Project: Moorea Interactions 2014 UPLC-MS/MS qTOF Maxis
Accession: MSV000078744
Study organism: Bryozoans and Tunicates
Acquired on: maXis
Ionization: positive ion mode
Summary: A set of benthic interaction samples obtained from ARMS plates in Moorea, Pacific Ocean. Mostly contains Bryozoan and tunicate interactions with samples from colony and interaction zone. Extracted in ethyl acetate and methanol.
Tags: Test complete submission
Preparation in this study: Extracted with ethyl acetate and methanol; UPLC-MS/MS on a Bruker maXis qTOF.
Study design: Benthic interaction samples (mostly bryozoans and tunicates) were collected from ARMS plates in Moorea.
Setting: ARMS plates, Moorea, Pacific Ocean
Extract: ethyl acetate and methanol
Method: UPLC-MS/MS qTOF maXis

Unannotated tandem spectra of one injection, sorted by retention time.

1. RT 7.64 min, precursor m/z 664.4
Product m/z: 59.4,222.7,228.7,259.2,266.7,274.7,275.9,332.7,334.6,334.7,335.1,335.7,348.6,352.7,355.7,358.6,360.6,404.6,448.6,503.2,540.5,544.7,621.4,635.7,653.3,660.5,661.3,662.3
RelativeIntensity: 129,93,98,107,102,118,91,240,216,999,96,300,111,91,129,96,100,89,93,89,93,96,105,98,91,87,116,165

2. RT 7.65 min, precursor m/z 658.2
Product m/z: 108.6,108.9,124.8,147.4,168.8,174.8,179.8,184.8,185.8,188.9,208.8,212.8,220.8,222.8,228.7,272.7,304.7,309.1,322.7,322.7,375.9,400.6,414.5,470.6,476.7,614.4,656.4,658.2
RelativeIntensity: 255,541,224,242,220,246,229,233,207,207,352,207,242,242,211,207,224,207,726,224,207,229,238,260,242,255,255,999

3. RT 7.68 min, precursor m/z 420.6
Product m/z: 96.9,98.6,108.9,114.5,120.9,130.8,146.9,148.9,152.8,162.8,168.3,168.8,192.3,228.8,234.5,255.7,298.7,308.6,332.4,334.7,352.7,356.8,360.7,378.6,389.7,417.6,418.6,420.5
RelativeIntensity: 389,416,495,362,530,407,663,362,999,433,592,460,389,433,389,362,442,424,398,371,371,380,371,362,407,451,416,433

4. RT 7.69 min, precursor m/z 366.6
Product m/z: 100.9,102.9,111.8,118.8,120.9,122.5,134.9,134.9,146.9,150.9,152.8,163.7,174.7,174.8,180.8,187.7,208.7,212.8,236.7,243.6,248.7,254.7,258.7,269.7,290.7,316.7,337.7,366.6
RelativeIntensity: 279,301,352,308,250,294,272,264,367,308,242,316,264,382,345,294,374,264,352,242,279,257,374,272,301,338,279,999

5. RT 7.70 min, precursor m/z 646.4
Product m/z: 147.8,167.8,174.9,203.8,208.7,224.7,284.7,312.7,330.7,332.7,332.8,333.7,334.7,335.7,336.7,342.6,346.7,372.6,374.6,412.2,437.3,452.5,488.0,536.5,556.9,604.4,644.2,644.2
RelativeIntensity: 216,179,179,204,216,183,175,183,175,191,187,196,999,458,300,171,179,171,179,179,196,200,196,175,183,216,229,287

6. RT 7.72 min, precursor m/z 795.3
Product m/z: 55.6,87.1,123.9,124.8,134.8,183.8,184.8,209.8,296.8,306.8,336.6,370.6,376.6,409.7,427.9,438.7,442.7,468.5,483.5,488.0,564.2,686.3,695.3,697.1,703.6,752.2,792.2,792.9
RelativeIntensity: 109,104,126,96,91,999,160,123,104,126,133,94,109,136,104,94,94,94,94,111,109,106,109,109,104,106,116,111

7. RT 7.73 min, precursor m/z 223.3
Product m/z: 51.7,57.6,88.1,94.9,98.8,105.9,108.9,112.8,118.9,119.8,130.8,134.7,134.9,140.8,148.8,151.9,156.7,160.8,168.8,171.8,181.7,181.8,193.8,193.8,198.6,200.6,216.7,217.7
RelativeIntensity: 108,169,114,169,127,111,165,146,118,137,999,118,172,150,159,197,124,16,162,127,130,159,194,41,121,143,156,134

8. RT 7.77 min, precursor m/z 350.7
Product m/z: 54.1,61.5,108.9,112.3,116.9,117.8,126.8,130.8,141.9,144.9,145.3,170.8,176.8,183.7,186.7,190.8,233.7,248.7,260.7,281.1,290.7,294.7,295.7,312.7,314.7,321.6,330.7,334.6
RelativeIntensity: 471,392,503,400,384,376,408,384,416,392,408,376,376,368,376,527,368,376,440,448,416,536,368,583,376,440,999,448

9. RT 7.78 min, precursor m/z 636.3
Product m/z: 96.9,122.9,148.9,180.8,226.6,226.7,252.7,258.8,259.8,306.8,310.8,334.9,342.6,352.7,372.6,392.5,422.2,475.2,524.3,525.3,580.3,581.3,582.3,633.9,634.3,634.4,636.3,636.4
RelativeIntensity: 162,147,147,136,212,139,147,139,139,144,133,139,139,209,156,218,144,147,224,242,999,162,304,183,162,295,566,139

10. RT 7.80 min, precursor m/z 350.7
Product m/z: 56.1,98.8,122.9,123.1,130.9,131.7,134.7,136.8,162.9,172.7,179.8,183.8,184.8,204.7,207.8,218.8,218.9,232.7,238.6,246.5,261.5,269.4,292.7,316.6,330.7,331.7,333.9,348.6
RelativeIntensity: 367,632,375,421,375,320,359,328,414,328,351,406,359,328,367,999,336,320,398,429,445,445,390,406,328,406,382,343

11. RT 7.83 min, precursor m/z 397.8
Product m/z: 45.5,53.9,79.3,98.8,100.7,108.9,110.9,112.8,112.9,124.9,133.8,136.9,150.3,152.8,153.3,156.9,183.8,206.8,229.9,280.7,285.6,295.8,326.0,334.8,378.7,394.6,397.6,397.8
RelativeIntensity: 169,146,146,152,190,135,139,176,180,156,152,146,152,332,149,149,159,169,173,183,169,139,180,166,163,163,139,999

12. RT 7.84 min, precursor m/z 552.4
Product m/z: 114.9,122.8,140.7,150.8,217.8,220.6,222.7,252.7,272.7,276.7,302.7,306.7,330.7,339.6,348.7,360.6,368.6,420.6,435.6,448.0,475.5,488.5,507.4,549.6,550.4,550.5,552.4,552.4
RelativeIntensity: 254,259,270,221,232,265,243,221,205,216,211,221,238,265,297,313,211,259,243,221,275,227,216,211,346,216,502,999

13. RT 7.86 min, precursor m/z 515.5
Product m/z: 49.5,70.8,123.9,150.9,151.3,180.8,227.7,228.7,229.8,234.8,235.7,248.7,260.6,265.7,282.8,284.7,286.7,288.2,296.7,327.6,337.8,402.2,440.4,443.1,455.6,472.4,515.5,515.5
RelativeIntensity: 254,217,274,207,264,259,280,274,233,248,228,280,238,228,217,243,212,321,259,243,254,274,243,233,476,238,233,999

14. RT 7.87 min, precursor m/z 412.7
Product m/z: 97.2,104.9,110.9,135.9,136.7,148.9,150.8,154.8,159.7,162.8,166.8,188.7,227.9,230.5,236.8,274.6,283.4,284.5,322.7,338.7,350.6,360.6,363.9,366.8,368.6,368.6,409.8,412.7
RelativeIntensity: 206,206,211,197,175,188,206,184,184,206,175,188,224,206,175,215,193,255,197,255,237,175,179,215,206,224,197,999

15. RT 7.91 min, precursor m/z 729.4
Product m/z: 108.9,150.9,174.9,183.8,218.8,246.7,272.7,282.5,289.4,324.8,338.1,338.7,339.8,360.7,363.7,368.6,374.6,389.7,420.6,421.6,429.6,473.5,549.3,550.4,571.6,587.6,588.6,658.2
RelativeIntensity: 380,227,264,708,243,233,285,254,270,238,238,999,391,280,270,233,386,238,581,322,270,291,243,233,233,238,307,275

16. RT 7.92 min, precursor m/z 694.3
Product m/z: 136.8,177.8,192.3,210.8,216.6,218.6,237.3,249.8,281.8,288.5,304.7,333.6,352.7,356.4,384.6,388.6,412.6,421.6,458.0,537.6,549.9,555.6,557.7,574.6,619.9,636.3,658.2,694.3
RelativeIntensity: 123,106,96,91,141,121,96,133,103,91,118,111,128,131,146,101,108,98,93,93,91,103,101,86,108,91,106,999

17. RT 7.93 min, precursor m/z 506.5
Product m/z: 46.6,92.9,108.2,132.9,162.9,164.4,178.8,178.9,181.8,183.8,184.7,196.8,218.8,220.6,220.8,238.7,247.8,298.7,317.6,334.7,338.6,394.5,418.6,425.6,480.4,503.5,504.5,506.5
RelativeIntensity: 216,288,221,269,211,240,375,211,221,216,240,999,221,216,235,216,230,259,250,250,288,567,230,250,255,346,375,279

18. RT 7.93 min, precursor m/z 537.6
Product m/z: 61.8,93.4,103.9,127.9,183.8,192.8,193.8,200.6,206.8,230.5,236.7,246.8,248.7,252.7,260.2,275.7,302.7,308.7,331.6,368.4,391.0,422.0,464.1,532.0,533.5,534.5,534.5,537.5
RelativeIntensity: 329,438,999,294,671,280,349,301,280,329,280,376,260,280,294,301,356,363,280,301,308,329,260,260,260,479,274,410

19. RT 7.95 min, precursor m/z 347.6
Product m/z: 73.9,118.1,136.2,141.8,144.8,145.8,148.8,158.9,166.6,202.8,208.8,210.7,218.7,218.8,219.8,220.8,226.7,231.2,235.7,242.2,249.8,258.8,302.5,322.7,330.7,334.6,345.8,347.6
RelativeIntensity: 207,288,264,211,274,221,216,216,216,245,202,202,216,999,211,221,197,197,226,245,226,293,197,221,207,687,230,274

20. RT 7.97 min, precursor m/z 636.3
Product m/z: 116.9,134.9,174.9,185.8,204.7,207.8,256.8,274.8,323.7,338.6,349.7,392.5,417.1,517.5,524.3,524.4,525.3,526.3,526.3,534.4,580.3,581.2,581.3,589.8,634.4,634.5,636.3,636.4
RelativeIntensity: 74,74,72,76,81,79,82,76,79,74,82,104,79,81,192,74,140,87,101,86,999,106,160,76,276,81,296,183

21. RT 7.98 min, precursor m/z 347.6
Product m/z: 111.5,118.2,122.9,124.9,160.9,176.7,194.8,206.8,218.8,219.8,231.7,234.8,238.7,242.7,258.8,262.2,272.7,286.7,288.8,295.2,302.7,305.5,320.7,324.5,334.6,344.6,344.7,347.7
RelativeIntensity: 604,516,636,472,450,417,329,373,999,329,516,450,472,340,494,626,340,373,461,450,461,406,406,340,417,439,527,461

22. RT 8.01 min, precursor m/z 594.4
Product m/z: 70.4,76.0,124.9,144.9,150.8,152.8,172.8,194.8,209.8,222.8,223.7,240.0,257.7,269.6,288.7,297.8,301.7,334.7,351.6,355.6,402.6,415.5,431.5,451.1,456.4,533.5,539.5,577.7
RelativeIntensity: 684,543,489,999,576,532,456,619,456,478,467,543,597,456,467,500,500,521,793,640,554,456,510,706,489,662,510,478

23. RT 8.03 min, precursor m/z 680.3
Product m/z: 101.6,103.9,107.0,120.9,282.8,284.7,292.7,334.7,336.7,364.5,364.7,384.2,390.5,395.1,400.6,408.7,454.1,526.5,547.9,577.5,609.1,619.4,637.3,641.5,675.8,676.9,677.4,680.3
RelativeIntensity: 235,349,262,268,268,262,284,339,295,311,224,229,240,322,240,257,251,257,235,273,273,240,284,246,322,229,268,999

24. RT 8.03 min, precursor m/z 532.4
Product m/z: 69.9,119.9,176.8,206.8,225.7,249.1,294.7,316.4,320.6,354.5,384.6,386.6,399.7,400.8,432.6,442.5,459.5,477.5,503.4,504.5,512.6,514.4,515.4,527.0,528.6,530.4,530.5,532.4
RelativeIntensity: 172,159,195,168,172,230,177,164,159,221,181,159,164,172,159,181,164,164,177,168,195,879,283,195,177,177,318,999

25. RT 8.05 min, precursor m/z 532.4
Product m/z: 191.9,223.7,230.6,283.8,291.7,305.5,312.1,330.7,333.6,334.7,366.7,372.3,377.6,404.5,432.6,433.0,442.5,443.5,455.5,485.4,504.4,512.1,514.4,515.4,525.1,528.2,528.6,532.4
RelativeIntensity: 88,133,97,93,97,115,86,91,102,133,86,97,97,113,95,91,91,88,91,102,148,135,871,442,91,88,135,999

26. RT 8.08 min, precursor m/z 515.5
Product m/z: 48.1,66.7,94.3,136.9,158.7,192.7,201.8,208.7,212.7,219.8,220.6,229.8,232.7,234.7,244.7,247.8,248.7,265.7,275.7,278.6,284.8,348.3,372.6,403.6,428.7,455.6,486.5,515.5
RelativeIntensity: 322,379,306,379,330,354,379,322,379,741,419,419,346,419,330,322,322,475,354,362,338,338,314,346,306,556,322,999

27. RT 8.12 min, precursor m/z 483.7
Product m/z: 57.7,106.9,108.9,118.8,132.0,144.8,160.3,190.8,227.9,228.9,233.7,235.7,244.7,254.8,270.6,282.8,283.8,287.7,308.7,358.7,369.6,371.6,373.7,406.1,414.5,435.5,480.6,483.7
RelativeIntensity: 86,101,113,105,111,97,105,120,999,201,118,111,99,103,107,785,187,90,82,86,90,82,97,92,82,88,82,533

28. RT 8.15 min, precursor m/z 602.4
Product m/z: 130.9,149.9,170.8,205.8,207.8,222.8,232.8,255.9,278.8,284.8,285.9,287.8,291.7,300.7,320.4,372.6,388.6,396.4,408.6,445.5,490.5,520.6,547.9,582.5,599.5,600.4,600.5,602.4
RelativeIntensity: 427,398,388,378,456,475,398,514,407,514,446,466,669,407,378,398,514,466,795,466,630,388,485,456,475,446,407,999

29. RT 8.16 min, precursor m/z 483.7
Product m/z: 75.2,75.5,92.9,117.0,122.4,133.7,194.8,197.7,200.9,202.8,227.9,228.9,245.9,246.9,251.2,254.7,255.9,279.8,282.8,283.8,285.4,310.8,311.8,352.3,426.6,437.3,460.5,483.7
RelativeIntensity: 77,89,84,103,84,70,84,97,70,82,999,186,113,79,89,72,77,101,705,306,82,176,75,91,89,79,75,370

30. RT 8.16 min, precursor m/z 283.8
Product m/z: 107.7,108.9,110.5,110.9,116.8,131.1,133.9,135.7,183.1,200.7,210.7,215.1,222.6,236.8,243.7,257.7,283.8
RelativeIntensity: 44,362,186,389,371,248,513,345,362,248,354,318,274,230,274,345,999
